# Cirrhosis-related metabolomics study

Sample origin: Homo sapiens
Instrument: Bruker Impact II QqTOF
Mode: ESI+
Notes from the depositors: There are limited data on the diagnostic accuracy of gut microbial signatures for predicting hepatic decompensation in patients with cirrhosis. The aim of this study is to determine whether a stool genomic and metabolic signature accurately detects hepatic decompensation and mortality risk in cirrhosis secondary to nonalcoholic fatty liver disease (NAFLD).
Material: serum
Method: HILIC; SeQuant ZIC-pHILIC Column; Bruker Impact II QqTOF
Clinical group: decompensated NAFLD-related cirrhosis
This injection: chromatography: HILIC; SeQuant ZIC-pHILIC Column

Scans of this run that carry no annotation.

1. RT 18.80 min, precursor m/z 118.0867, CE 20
M/Z: 118.0866
Relative: 999

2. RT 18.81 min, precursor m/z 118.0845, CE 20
M/Z: 118.0865
Relative: 999

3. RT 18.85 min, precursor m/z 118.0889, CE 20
M/Z: 118.0860
Relative: 999

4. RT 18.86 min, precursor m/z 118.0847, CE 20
M/Z: 118.0875
Relative: 999

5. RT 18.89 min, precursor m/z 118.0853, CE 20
M/Z: 118.0866
Relative: 999

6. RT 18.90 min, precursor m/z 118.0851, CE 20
M/Z: 118.0871
Relative: 999

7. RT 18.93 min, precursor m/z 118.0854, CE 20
M/Z: 118.0867
Relative: 999

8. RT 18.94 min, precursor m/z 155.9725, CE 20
M/Z: 98.9749
Relative: 999

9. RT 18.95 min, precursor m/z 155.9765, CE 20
M/Z: 98.9751
Relative: 999

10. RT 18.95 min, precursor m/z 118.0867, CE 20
M/Z: 118.0862
Relative: 999

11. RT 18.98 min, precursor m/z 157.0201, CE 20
M/Z: 98.9764
Relative: 999

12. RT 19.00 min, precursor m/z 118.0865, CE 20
M/Z: 118.0874
Relative: 999

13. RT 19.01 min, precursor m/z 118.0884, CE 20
M/Z: 118.0874
Relative: 999

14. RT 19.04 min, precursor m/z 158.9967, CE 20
M/Z: 98.9757
Relative: 999

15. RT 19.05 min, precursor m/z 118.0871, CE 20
M/Z: 118.0862
Relative: 999

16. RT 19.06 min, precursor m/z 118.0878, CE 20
M/Z: 118.0873
Relative: 999

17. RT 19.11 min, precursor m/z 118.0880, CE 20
M/Z: 118.0871
Relative: 999

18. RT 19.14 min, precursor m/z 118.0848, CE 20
M/Z: 118.0878
Relative: 999

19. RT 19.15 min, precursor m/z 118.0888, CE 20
M/Z: 118.0866
Relative: 999

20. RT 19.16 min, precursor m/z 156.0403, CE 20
M/Z: 98.9762
Relative: 999

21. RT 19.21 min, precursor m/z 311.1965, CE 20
M/Z: 311.1966
Relative: 999

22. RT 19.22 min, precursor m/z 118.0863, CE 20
M/Z: 118.0871
Relative: 999

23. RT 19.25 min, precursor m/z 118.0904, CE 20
M/Z: 118.0866
Relative: 999

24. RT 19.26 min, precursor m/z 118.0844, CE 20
M/Z: 118.0868
Relative: 999

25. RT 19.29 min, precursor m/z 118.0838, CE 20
M/Z: 118.0872
Relative: 999

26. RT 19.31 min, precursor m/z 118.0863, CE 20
M/Z: 118.0876
Relative: 999

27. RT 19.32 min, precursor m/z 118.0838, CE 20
M/Z: 118.0861
Relative: 999

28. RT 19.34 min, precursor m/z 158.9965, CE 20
M/Z: 98.9752
Relative: 999

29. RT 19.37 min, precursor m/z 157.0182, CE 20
M/Z: 98.9752
Relative: 999

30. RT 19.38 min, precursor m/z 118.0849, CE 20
M/Z: 118.0864
Relative: 999

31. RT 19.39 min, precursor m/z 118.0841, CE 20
M/Z: 118.0864
Relative: 999

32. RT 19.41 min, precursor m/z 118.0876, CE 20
M/Z: 118.0870
Relative: 999

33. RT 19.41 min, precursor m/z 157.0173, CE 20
M/Z: 98.9753
Relative: 999

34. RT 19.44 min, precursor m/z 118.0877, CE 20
M/Z: 118.0872
Relative: 999

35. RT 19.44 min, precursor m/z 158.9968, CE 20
M/Z: 98.9753
Relative: 999

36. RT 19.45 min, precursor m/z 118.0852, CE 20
M/Z: 118.0860
Relative: 999

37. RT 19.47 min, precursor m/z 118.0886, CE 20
M/Z: 118.0860
Relative: 999

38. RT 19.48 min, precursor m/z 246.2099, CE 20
M/Z: 246.2077
Relative: 999

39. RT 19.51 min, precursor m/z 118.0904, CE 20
M/Z: 118.0860
Relative: 999

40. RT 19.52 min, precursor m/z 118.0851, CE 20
M/Z: 118.0874
Relative: 999

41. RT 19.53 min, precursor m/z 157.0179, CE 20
M/Z: 98.9752
Relative: 999

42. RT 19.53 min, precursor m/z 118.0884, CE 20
M/Z: 118.0867
Relative: 999

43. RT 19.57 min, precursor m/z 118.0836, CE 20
M/Z: 118.0875
Relative: 999

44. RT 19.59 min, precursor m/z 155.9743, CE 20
M/Z: 98.9749
Relative: 999

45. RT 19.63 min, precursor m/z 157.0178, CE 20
M/Z: 98.9745
Relative: 999

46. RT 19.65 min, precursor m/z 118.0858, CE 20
M/Z: 118.0864
Relative: 999

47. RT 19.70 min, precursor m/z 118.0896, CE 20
M/Z: 118.0862
Relative: 999

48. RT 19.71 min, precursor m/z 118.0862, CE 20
M/Z: 118.0871
Relative: 999

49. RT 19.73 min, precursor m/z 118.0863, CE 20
M/Z: 118.0866
Relative: 999

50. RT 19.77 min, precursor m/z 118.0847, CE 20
M/Z: 118.0868
Relative: 999

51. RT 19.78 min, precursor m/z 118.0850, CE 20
M/Z: 118.0862
Relative: 999

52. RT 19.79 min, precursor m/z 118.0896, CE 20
M/Z: 118.0866
Relative: 999

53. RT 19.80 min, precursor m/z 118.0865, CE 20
M/Z: 118.0866
Relative: 999

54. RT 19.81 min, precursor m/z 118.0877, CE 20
M/Z: 118.0870
Relative: 999

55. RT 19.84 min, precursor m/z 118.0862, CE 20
M/Z: 118.0862
Relative: 999

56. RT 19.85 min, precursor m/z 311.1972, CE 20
M/Z: 311.2007
Relative: 999

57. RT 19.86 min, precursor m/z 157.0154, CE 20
M/Z: 98.9752
Relative: 999

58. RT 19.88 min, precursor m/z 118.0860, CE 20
M/Z: 118.0874
Relative: 999

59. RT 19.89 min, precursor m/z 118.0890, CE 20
M/Z: 118.0871
Relative: 999

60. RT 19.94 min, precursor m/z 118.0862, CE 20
M/Z: 118.0862
Relative: 999

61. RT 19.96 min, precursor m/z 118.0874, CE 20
M/Z: 118.0861
Relative: 999

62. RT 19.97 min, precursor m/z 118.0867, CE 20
M/Z: 118.0867
Relative: 999

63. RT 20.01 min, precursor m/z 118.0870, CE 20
M/Z: 118.0867
Relative: 999

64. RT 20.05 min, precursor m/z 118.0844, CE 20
M/Z: 118.0865
Relative: 999

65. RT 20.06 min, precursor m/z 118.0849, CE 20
M/Z: 118.0872
Relative: 999

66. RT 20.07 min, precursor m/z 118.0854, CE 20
M/Z: 118.0870
Relative: 999

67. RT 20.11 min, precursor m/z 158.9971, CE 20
M/Z: 98.9759
Relative: 999

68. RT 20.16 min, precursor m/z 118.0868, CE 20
M/Z: 118.0863
Relative: 999

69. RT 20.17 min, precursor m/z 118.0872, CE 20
M/Z: 118.0869
Relative: 999

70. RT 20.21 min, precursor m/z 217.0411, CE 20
M/Z: 116.9871 98.9752
Relative: 350 999

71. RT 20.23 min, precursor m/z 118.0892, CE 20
M/Z: 118.0869
Relative: 999

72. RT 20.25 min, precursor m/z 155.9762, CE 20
M/Z: 98.9757
Relative: 999

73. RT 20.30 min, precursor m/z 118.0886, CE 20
M/Z: 118.0865
Relative: 999

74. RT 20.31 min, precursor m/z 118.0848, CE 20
M/Z: 118.0863
Relative: 999

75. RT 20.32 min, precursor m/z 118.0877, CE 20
M/Z: 118.0869
Relative: 999

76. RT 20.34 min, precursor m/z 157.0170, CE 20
M/Z: 98.9751
Relative: 999

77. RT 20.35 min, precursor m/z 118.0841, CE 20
M/Z: 118.0868
Relative: 999

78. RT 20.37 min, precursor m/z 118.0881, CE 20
M/Z: 118.0853
Relative: 999

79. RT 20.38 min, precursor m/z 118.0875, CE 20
M/Z: 118.0871
Relative: 999

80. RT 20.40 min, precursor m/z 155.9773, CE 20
M/Z: 98.9746
Relative: 999

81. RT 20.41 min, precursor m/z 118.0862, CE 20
M/Z: 118.0869
Relative: 999

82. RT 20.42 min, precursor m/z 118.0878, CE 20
M/Z: 118.0865
Relative: 999

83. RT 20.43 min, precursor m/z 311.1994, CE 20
M/Z: 311.1957
Relative: 999

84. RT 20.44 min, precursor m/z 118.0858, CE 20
M/Z: 118.0869
Relative: 999

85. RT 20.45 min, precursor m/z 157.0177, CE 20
M/Z: 98.9764
Relative: 999

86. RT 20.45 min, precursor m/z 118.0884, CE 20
M/Z: 118.0871
Relative: 999

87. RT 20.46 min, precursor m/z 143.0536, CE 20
M/Z: 83.0216
Relative: 999

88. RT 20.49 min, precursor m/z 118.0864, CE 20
M/Z: 118.0865
Relative: 999

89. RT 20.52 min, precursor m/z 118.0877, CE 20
M/Z: 118.0864
Relative: 999

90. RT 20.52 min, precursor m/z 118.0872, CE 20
M/Z: 118.0878
Relative: 999

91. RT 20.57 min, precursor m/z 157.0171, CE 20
M/Z: 98.9749
Relative: 999
